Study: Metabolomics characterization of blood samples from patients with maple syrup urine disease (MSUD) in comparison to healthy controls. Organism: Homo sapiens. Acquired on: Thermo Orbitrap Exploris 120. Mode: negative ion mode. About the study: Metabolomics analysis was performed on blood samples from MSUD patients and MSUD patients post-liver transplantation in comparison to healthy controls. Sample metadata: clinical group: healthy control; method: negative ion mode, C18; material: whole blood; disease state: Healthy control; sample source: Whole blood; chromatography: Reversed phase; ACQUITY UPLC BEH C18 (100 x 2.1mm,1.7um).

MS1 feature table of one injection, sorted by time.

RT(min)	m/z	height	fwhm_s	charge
2.52	474.2864	5.3e4	2	-
2.53	438.2991	7.0e5	3	1
2.53	464.3149	2.9e5	4	-
2.53	313.0786	2.2e5	3	-
2.53	161.0217	1.2e5	110	-
2.53	431.3166	1.1e5	2	-
2.53	587.5077	5.8e5	3	-
2.53	166.9937	3.6e5	122	-
2.53	401.2905	2.7e5	5	-
2.53	698.2866	1.3e5	3	-
2.53	219.0275	1.2e5	2	-
2.53	539.5055	1.0e5	1	-
2.53	665.3555	9.6e4	4	-
2.53	578.3465	6.5e4	2	-
2.54	101.9337	5.4e5	13	-
2.54	611.5257	3.5e5	1	1
2.54	160.0377	3.4e5	153	-
2.54	203.0347	3.4e5	57	-
2.54	865.5798	2.7e5	7	1
2.54	431.1949	2.4e5	4	-
2.54	701.5939	2.3e5	2	1
2.54	432.1925	1.9e5	3	-
2.54	316.2540	1.9e5	5	-
2.54	340.2105	1.8e5	3	-
2.54	374.2777	1.3e5	5	-
2.54	357.2799	1.3e5	3	-
2.54	351.2330	1.0e5	1	-
2.54	898.5090	9.0e4	5	-
2.54	744.5536	7.1e4	3	-
2.54	415.3066	7.1e5	5	1
2.54	323.2206	6.1e5	3	-
2.54	360.2610	5.3e5	5	-
2.54	601.5234	4.2e5	2	1
2.54	353.2099	4.1e5	2	1
2.54	533.4552	3.6e5	2	1
2.54	449.3637	2.2e5	8	-
2.54	738.5080	2.0e5	8	-
2.54	375.2741	1.9e5	7	-
2.54	627.4140	1.8e5	3	1
2.54	118.0159	1.5e5	5	-
